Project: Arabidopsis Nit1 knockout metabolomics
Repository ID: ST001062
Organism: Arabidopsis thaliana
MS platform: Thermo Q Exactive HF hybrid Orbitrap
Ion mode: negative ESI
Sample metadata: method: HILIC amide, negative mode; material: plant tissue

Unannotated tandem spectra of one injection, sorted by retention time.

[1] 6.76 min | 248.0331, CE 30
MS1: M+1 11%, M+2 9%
>50%	164.071
15-50%	147.044
4-15%	72.008

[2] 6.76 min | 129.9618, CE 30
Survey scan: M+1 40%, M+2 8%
>50%	50.675 71.040 74.921 87.359 128.041

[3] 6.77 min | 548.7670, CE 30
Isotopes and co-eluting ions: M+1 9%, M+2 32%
>50%	128.959
4-15%	212.921

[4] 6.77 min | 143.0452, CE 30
>50%	55.003 56.937 108.074

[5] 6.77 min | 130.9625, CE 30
>50%	52.504 73.955 91.533 91.853

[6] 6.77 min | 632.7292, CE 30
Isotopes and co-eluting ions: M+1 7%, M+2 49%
>50%	128.959
4-15%	212.921 296.883

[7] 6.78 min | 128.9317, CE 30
>50%	55.124 124.355

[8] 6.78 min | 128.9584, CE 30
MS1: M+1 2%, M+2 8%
>50%	51.667 54.582 119.854

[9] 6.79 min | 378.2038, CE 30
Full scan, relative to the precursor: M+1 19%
>50%	116.071 378.204
15-50%	218.119 228.172 261.125
4-15%	115.087 155.082 272.163
<4%	119.049 129.102

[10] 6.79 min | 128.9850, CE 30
>50%	66.272 84.395 86.927 122.848

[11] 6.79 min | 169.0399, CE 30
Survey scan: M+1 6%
>50%	169.040
<4%	66.662 85.158

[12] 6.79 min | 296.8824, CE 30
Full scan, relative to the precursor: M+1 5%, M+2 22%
>50%	128.958

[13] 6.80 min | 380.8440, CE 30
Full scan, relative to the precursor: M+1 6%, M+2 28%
>50%	128.958

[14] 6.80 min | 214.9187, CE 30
>50%	128.959 130.957
4-15%	75.946

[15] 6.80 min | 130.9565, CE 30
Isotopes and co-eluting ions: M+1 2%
>50%	55.707 112.284 122.389

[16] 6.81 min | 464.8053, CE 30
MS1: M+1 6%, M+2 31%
>50%	128.958
<4%	212.920

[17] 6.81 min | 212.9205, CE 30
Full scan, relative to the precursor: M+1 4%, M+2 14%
>50%	128.958

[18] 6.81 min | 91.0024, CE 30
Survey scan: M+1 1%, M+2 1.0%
>50%	51.574 85.478 87.202

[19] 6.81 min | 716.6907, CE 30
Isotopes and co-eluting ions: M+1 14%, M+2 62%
>50%	128.958
15-50%	296.883
4-15%	212.921
<4%	380.847

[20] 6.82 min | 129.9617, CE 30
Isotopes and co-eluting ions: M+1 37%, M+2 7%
>50%	64.917 67.865 72.744 77.760 78.650 99.290 120.994

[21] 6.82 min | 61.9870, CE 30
>50%	61.987

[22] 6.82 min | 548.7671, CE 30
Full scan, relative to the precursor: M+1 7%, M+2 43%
>50%	128.958
4-15%	212.921 296.882

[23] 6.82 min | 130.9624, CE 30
>50%	52.647 57.175 57.465 62.943 80.546

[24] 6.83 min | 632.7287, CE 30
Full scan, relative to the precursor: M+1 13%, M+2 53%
>50%	128.959
4-15%	212.921 296.882

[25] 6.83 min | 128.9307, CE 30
>50%	51.564 83.255 97.645 100.095 120.260

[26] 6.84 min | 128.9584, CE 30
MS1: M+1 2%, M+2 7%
>50%	52.184 83.647 88.547 105.009 116.886

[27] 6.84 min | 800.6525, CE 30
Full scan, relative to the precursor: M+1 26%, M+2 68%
>50%	128.959
15-50%	296.883
4-15%	212.921 380.844

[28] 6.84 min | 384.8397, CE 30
>50%	128.959 130.956
4-15%	81.094 97.011 109.114 111.117 153.028

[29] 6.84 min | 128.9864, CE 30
>50%	53.734 57.458 58.495 59.266 62.163 90.252 111.853

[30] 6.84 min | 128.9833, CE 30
>50%	68.615

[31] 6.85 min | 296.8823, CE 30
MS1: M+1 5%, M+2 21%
>50%	128.958

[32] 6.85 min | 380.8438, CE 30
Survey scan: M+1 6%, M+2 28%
>50%	128.958

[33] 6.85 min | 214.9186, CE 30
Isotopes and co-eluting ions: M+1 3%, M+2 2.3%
>50%	128.959 130.956
4-15%	202.162

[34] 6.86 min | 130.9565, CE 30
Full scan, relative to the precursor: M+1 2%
>50%	55.362 66.470 70.561 72.670 108.570

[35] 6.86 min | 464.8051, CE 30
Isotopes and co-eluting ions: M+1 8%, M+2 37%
>50%	128.958
<4%	212.921

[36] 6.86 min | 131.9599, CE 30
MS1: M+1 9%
>50%	66.076 84.601 129.635

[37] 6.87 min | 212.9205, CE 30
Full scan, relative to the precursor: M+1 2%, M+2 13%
>50%	128.958

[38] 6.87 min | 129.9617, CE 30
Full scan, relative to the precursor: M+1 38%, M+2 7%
>50%	50.968 53.988 54.027 56.952 60.997 61.071 65.018 73.978 82.903 85.033 86.025 90.906 93.860 94.909 111.895 117.017 118.043 127.105

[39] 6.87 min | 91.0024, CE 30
>50%	56.720 66.928 71.323 76.171 83.930

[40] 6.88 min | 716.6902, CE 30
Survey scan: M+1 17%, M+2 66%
>50%	128.959
15-50%	296.883
4-15%	212.921 380.844

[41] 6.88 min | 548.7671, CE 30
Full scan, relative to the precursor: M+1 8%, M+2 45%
>50%	128.959
4-15%	212.921 296.882

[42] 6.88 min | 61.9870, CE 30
>50%	61.987

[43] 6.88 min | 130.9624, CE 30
>50%	60.210 75.305 128.796

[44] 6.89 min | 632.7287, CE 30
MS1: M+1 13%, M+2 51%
>50%	128.959
15-50%	296.883
4-15%	212.921

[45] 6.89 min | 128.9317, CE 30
>50%	54.341 56.685 63.319 68.384 69.214 80.795 84.389 89.950 103.521 112.768

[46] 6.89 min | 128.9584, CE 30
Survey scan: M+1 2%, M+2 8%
>50%	53.645 56.130 56.758 73.695 93.277 107.257

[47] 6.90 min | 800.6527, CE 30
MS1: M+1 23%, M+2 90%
>50%	128.958
15-50%	296.882
4-15%	212.921 380.843

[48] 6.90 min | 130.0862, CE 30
>50%	130.086
4-15%	57.453 88.985 108.137 126.372

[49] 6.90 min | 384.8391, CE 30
>50%	128.958 130.956
4-15%	59.979 59.984 78.112 98.861 119.091

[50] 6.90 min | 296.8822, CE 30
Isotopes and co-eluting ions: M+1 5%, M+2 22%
>50%	128.958

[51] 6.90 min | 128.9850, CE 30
>50%	58.202 61.669 63.863 75.829

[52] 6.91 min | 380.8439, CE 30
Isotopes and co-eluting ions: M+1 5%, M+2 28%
>50%	128.958

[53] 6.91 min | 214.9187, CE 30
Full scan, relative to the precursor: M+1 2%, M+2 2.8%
>50%	128.958 130.956
4-15%	131.089 143.065

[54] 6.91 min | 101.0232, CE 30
>50%	52.015 53.004 59.012 60.089 73.028
15-50%	84.005

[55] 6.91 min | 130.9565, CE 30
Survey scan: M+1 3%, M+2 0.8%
>50%	54.010 91.930 107.998 124.991

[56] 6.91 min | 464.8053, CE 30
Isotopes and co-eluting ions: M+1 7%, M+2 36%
>50%	128.959
<4%	212.920

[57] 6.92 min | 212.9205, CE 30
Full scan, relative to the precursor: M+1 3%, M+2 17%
>50%	128.958
<4%	64.969

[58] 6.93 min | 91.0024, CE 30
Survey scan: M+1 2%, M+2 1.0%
>50%	51.020 52.049 63.945 66.013 69.053 70.882 75.080 80.888 83.051 84.972 88.956

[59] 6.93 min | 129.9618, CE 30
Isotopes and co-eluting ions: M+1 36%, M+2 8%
>50%	116.724

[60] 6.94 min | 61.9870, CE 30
>50%	61.987

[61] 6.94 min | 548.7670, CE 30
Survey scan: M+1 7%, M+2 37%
>50%	128.958
4-15%	212.920 296.884

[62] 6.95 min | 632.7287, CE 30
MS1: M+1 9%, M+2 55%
>50%	128.959
4-15%	212.921 296.883

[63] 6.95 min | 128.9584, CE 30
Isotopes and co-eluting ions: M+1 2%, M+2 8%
>50%	51.893 54.982 54.992 56.933 66.055 78.054 82.942 82.996 99.001 107.967 107.975 110.870 110.880 115.877 115.885 120.132

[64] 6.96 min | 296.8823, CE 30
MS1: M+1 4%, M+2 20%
>50%	128.959

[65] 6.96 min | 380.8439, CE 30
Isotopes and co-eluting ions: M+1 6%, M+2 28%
>50%	128.959
4-15%	213.983

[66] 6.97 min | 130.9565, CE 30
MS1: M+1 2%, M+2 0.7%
>50%	51.926 53.930 54.902 54.952 55.916 65.088 68.092 68.981 85.093 90.978 91.064 101.134 105.965 124.126 127.004

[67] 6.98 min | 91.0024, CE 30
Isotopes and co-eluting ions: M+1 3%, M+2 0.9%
>50%	55.296 59.923

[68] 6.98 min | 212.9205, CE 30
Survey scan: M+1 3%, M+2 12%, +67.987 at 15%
>50%	128.958
4-15%	64.969 107.990 115.144 149.116

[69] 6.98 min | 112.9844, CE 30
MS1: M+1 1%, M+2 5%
>50%	79.588

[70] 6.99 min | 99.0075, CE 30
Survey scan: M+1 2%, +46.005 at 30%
>50%	71.012
15-50%	99.007
4-15%	81.918 82.055

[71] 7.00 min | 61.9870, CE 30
>50%	61.987

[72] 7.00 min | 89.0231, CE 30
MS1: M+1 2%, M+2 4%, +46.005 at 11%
>50%	89.023
15-50%	59.012 77.918

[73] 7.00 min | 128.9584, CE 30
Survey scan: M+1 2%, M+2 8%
>50%	84.484 96.965

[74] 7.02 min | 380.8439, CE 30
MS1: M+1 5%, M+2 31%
>50%	128.958
<4%	218.329
